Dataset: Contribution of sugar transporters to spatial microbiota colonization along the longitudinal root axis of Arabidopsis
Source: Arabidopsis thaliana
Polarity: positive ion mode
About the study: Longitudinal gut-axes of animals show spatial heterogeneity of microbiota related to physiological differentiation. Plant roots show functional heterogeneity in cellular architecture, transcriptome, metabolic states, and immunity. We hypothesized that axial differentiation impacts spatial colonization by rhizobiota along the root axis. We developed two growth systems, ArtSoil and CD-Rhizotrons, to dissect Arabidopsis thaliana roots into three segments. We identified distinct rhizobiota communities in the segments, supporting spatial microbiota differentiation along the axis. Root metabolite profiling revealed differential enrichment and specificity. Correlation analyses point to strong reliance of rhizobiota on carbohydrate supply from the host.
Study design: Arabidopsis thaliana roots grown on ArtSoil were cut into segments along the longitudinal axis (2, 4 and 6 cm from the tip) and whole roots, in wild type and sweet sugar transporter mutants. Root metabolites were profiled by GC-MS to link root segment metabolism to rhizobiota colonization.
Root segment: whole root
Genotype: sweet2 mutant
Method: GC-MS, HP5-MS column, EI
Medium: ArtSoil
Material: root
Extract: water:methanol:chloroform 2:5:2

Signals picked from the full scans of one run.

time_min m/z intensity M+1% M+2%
7.42 355.0 2.0e3 - -
7.42 266.9 2.3e3 22 26
7.43 159.0 1.7e3 - -
7.43 231.1 2.0e3 - -
7.43 216.1 1.1e4 23 11
7.43 188.1 9.6e3 23 12
7.43 114.0 4.7e3 - -
7.44 116.0 2.1e3 - -
7.45 102.0 2.1e3 - -
7.46 106.0 9.5e3 - -
7.46 195.1 8.1e3 19 8
7.46 82.6 4.5e3 - -
7.46 178.0 4.4e3 - -
7.46 179.0 2.2e3 - -
7.50 89.0 3.9e3 - -
7.50 189.0 2.8e3 - -
7.51 170.1 3.2e3 - -
7.52 265.0 1.1e4 29 29
7.52 249.0 7.4e3 27 -
7.52 191.0 4.5e3 19 -
7.52 250.9 3.1e3 21 29
7.52 192.9 2.0e3 24 -
7.52 205.0 1.9e3 - -
7.52 285.0 1.5e3 - -
7.52 207.0 1.2e4 22 12
7.52 188.0 2.1e3 - -
7.52 187.1 5.6e3 - -
7.55 97.1 5.6e3 - -
7.55 68.1 4.1e3 - -
7.55 82.1 2.5e3 - -
7.55 124.0 2.3e3 - -
7.55 109.0 3.7e3 - -
7.55 98.0 5.9e3 - -
7.55 137.0 2.3e3 - -
7.55 120.9 1.8e3 - -
7.55 180.9 1.7e3 - -
7.56 211.0 1.2e4 19 9
7.56 256.1 1.1e4 18 12
7.56 195.0 6.3e3 20 22
7.56 119.0 3.1e3 - -
7.56 167.0 2.0e3 - -
7.56 225.0 1.8e3 - -
7.58 166.0 2.8e3 - -
7.59 151.0 3.2e3 - -
7.64 187.1 2.6e3 - -
7.64 241.0 3.1e3 - -
7.67 177.0 1.6e3 - -
7.67 102.0 1.3e4 - -
7.67 103.0 1.0e4 - -
7.67 176.1 5.9e3 - -
7.67 104.0 5.0e3 - -
7.67 100.0 4.6e3 - -
7.67 101.0 3.6e3 - -
7.67 218.1 2.9e3 - -
7.67 116.0 2.8e3 - -
7.67 86.0 7.7e3 - -
7.67 146.1 7.4e3 - -
7.67 191.1 6.7e3 21 16
7.67 119.0 6.4e3 - -
7.67 171.0 3.2e3 - -
7.67 162.0 2.8e3 - -
7.68 253.0 1.0e4 19 10
7.68 225.0 4.5e3 20 -
7.68 227.0 3.7e3 18 -
7.68 237.0 3.4e3 15 13
7.71 216.1 5.5e3 25 -
7.71 172.0 2.6e3 - -
7.71 188.0 5.9e3 20 -
7.71 231.1 2.0e3 21 -
7.72 114.0 1.8e3 - -
7.72 128.0 3.1e3 - -
7.73 141.1 6.6e3 16 -
7.73 67.0 2.7e3 - -
7.73 112.1 1.2e4 - -
7.73 83.1 7.4e3 - -
7.73 97.0 5.3e3 - -
7.73 66.9 3.8e3 - -
7.73 140.1 3.4e3 - -
7.73 82.0 2.5e3 - -
7.73 68.0 2.3e3 - -
7.73 111.0 1.8e3 - -
7.76 139.0 3.8e3 - -
7.76 89.0 3.0e3 - -
7.80 112.1 9.1e3 - -
7.80 181.0 7.5e3 13 -
7.81 82.0 2.1e3 - -
7.82 66.9 2.0e3 - -
7.82 169.0 1.8e3 - -
7.83 233.0 1.6e3 - -
7.85 84.1 3.1e3 - -
7.86 85.1 9.7e3 - -
7.86 89.0 2.4e3 - -
7.89 98.1 5.3e3 - -
7.89 113.1 3.9e3 - -
7.89 112.1 4.2e3 - -
7.89 99.1 3.1e3 - -
7.90 95.0 3.1e3 - -
7.92 91.0 6.5e3 - -
7.92 108.0 5.1e3 - -
7.92 227.0 2.8e3 - -
